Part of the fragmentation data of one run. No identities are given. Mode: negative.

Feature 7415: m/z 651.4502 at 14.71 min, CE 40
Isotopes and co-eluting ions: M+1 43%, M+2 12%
329.249 999
302.278 60
202.971 55
119.009 52
285.259 45
95.953 44
50.995 44

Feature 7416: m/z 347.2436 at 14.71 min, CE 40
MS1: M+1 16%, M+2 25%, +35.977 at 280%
59.014 999
302.278 719
84.016 343
135.064 326
89.117 324
129.905 323

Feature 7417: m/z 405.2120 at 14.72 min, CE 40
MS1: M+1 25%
405.212 999
391.198 608
323.192 291
305.178 169
255.867 148
50.904 129

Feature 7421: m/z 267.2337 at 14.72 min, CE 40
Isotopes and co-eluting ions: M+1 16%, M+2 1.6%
267.234 999
66.807 10

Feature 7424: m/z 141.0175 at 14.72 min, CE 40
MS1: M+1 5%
59.014 999
63.832 133
80.963 122

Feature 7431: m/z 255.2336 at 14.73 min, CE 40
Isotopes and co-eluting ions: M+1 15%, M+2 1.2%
255.234 999
255.298 15
255.150 8
255.285 6

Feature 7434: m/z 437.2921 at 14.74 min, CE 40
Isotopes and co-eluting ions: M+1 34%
78.959 999
59.014 864
152.995 690
328.124 482
337.298 409
274.067 394
72.974 378

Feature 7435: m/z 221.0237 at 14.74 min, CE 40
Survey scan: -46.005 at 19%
221.024 999
89.003 109
203.012 29
180.887 27
94.892 27

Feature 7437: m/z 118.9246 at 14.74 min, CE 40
118.925 999
101.924 65
99.926 13
66.939 11

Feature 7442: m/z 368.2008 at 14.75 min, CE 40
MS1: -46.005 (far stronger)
302.278 999
302.312 934
207.968 661
94.956 563
149.171 561
260.924 551
215.937 546
71.992 490

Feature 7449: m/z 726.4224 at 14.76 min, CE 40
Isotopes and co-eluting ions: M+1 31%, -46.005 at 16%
255.233 999
302.283 602
652.379 549
78.959 497
139.041 484
480.310 375
91.067 203
241.823 194

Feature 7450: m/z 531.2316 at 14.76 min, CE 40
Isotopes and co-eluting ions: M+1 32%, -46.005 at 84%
306.254 999
481.316 607
256.236 468
78.959 451
224.070 377

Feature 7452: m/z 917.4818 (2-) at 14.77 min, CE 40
917.481 999
290.089 343
1544.876 197
1545.866 141
126.056 77
1546.877 68
154.052 61
142.051 56
138.056 38
168.067 30
581.186 28
291.091 26
255.235 26
150.056 24
308.298 24
170.046 21
423.253 16
272.079 14
152.996 14
888.637 12
229.364 12
895.491 12
229.490 12
1254.769 12
143.035 12
136.041 10

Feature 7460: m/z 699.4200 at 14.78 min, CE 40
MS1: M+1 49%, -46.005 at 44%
302.298 999
255.235 925
619.871 653
288.180 632
395.179 617
78.959 601
347.708 562
492.045 561
326.978 537

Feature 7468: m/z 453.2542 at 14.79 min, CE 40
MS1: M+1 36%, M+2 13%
59.014 999
256.238 295
393.231 189
302.281 144
255.234 102
306.078 51
219.190 50
223.786 50

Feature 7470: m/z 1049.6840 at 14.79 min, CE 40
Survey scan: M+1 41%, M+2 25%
480.310 999
255.234 881
78.959 124
224.069 73
554.345 63
255.265 43

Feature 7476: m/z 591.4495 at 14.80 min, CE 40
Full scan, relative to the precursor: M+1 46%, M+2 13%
255.234 999

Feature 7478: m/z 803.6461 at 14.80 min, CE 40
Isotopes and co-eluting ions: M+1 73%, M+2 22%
255.234 999
547.402 41

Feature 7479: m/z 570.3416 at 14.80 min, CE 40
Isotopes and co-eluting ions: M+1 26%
302.306 999
78.959 955
409.237 952
152.997 821
255.233 676
292.776 349
168.996 330
454.840 320
309.337 305

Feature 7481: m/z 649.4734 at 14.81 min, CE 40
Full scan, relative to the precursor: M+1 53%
255.234 999

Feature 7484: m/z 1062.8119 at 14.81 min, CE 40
255.234 999
792.558 843
303.234 581
281.250 353
78.959 138
115.921 81
506.327 59
638.464 46
869.308 46
305.246 44
196.027 42
304.242 41
928.744 41

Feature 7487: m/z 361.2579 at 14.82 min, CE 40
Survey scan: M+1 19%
105.018 999
255.234 500
104.021 92
302.302 82
256.237 48
61.056 32

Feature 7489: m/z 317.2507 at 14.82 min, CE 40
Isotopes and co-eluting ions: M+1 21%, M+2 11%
317.249 999
116.929 922
98.481 404
126.219 377
169.316 372
96.747 364
51.694 362
133.631 328
70.126 325
74.003 322

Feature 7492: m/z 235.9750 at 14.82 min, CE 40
59.014 999
191.985 89
235.974 38

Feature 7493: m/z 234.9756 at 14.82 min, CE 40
59.014 999
207.954 55
148.940 41

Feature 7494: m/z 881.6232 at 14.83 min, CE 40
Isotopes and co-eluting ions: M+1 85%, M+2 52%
381.160 999
625.382 817
363.150 380
365.130 76
255.235 75
78.960 71
210.956 63
625.500 47
609.348 31

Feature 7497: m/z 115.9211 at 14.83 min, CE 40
115.921 999
99.926 382
100.926 12

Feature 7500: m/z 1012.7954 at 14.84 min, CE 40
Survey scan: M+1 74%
255.234 999
742.542 604
279.233 267
253.218 74
78.959 58
281.249 56
734.290 40
557.237 38
302.310 38
752.937 38
860.486 34
301.817 33
312.193 31

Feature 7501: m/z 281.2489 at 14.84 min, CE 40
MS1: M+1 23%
281.249 999
281.322 10
281.158 8
281.171 7

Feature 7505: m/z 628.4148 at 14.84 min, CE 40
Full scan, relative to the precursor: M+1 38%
628.415 999
255.234 711
59.014 138
256.237 125
383.160 119
384.163 65
115.921 57
78.959 54
117.920 49
277.206 42
116.921 36
454.445 36
68.053 32
59.025 28

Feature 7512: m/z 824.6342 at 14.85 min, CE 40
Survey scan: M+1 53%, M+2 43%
824.636 999
255.234 854
302.290 125
256.239 123
78.959 58
283.265 54
318.065 46
115.939 40

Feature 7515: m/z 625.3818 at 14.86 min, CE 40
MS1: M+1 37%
381.160 999
363.149 307
625.382 237
365.129 75
210.957 54

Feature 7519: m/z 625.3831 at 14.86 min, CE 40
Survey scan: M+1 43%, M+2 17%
381.160 999
363.149 346
625.383 221
365.129 83
210.957 65

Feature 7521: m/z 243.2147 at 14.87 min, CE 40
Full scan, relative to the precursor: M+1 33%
243.216 999
142.925 177
227.184 88
141.929 72
150.050 24
140.931 24
151.921 20

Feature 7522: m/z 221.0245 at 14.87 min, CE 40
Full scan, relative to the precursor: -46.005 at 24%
221.024 999
89.003 125
177.018 45
88.006 30
137.074 23
165.171 21

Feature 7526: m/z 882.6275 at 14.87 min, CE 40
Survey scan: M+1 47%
382.160 999
626.383 969
381.159 822
78.959 564
625.380 492
363.151 340
555.109 277
646.474 273
62.047 228

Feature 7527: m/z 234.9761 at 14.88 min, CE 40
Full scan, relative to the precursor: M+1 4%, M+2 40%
59.014 999
207.953 49
148.939 36
234.977 34

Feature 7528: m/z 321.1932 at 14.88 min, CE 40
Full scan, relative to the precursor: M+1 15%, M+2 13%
321.193 999
303.182 420
76.970 406
150.989 98
94.981 80
305.162 63
287.151 57
134.994 35
74.991 29
152.968 25
303.223 21
63.014 14

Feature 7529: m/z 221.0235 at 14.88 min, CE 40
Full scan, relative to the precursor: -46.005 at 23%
221.024 999
89.002 113
61.997 26
83.942 26
203.012 25
177.017 24

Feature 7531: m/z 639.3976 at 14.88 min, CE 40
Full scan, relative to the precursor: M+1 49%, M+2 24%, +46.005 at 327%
395.175 999
363.151 307
639.399 269
395.120 62
379.144 58
607.368 51
337.393 43
152.995 35

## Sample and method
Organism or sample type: Mus musculus
MS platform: Thermo Q Exactive HF hybrid Orbitrap
Study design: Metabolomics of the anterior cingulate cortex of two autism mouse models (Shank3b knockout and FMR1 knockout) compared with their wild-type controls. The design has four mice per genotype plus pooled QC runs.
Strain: C57 (wild-type control for Shank3b)
Genotype: wild type
Material: anterior cingulate cortex
Run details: sample source: Anterior Cingulate Cortex; chromatography: Reversed phase; Thermo Hypersil GOLD aQ (100 x 2.1mm,1.9um)
Data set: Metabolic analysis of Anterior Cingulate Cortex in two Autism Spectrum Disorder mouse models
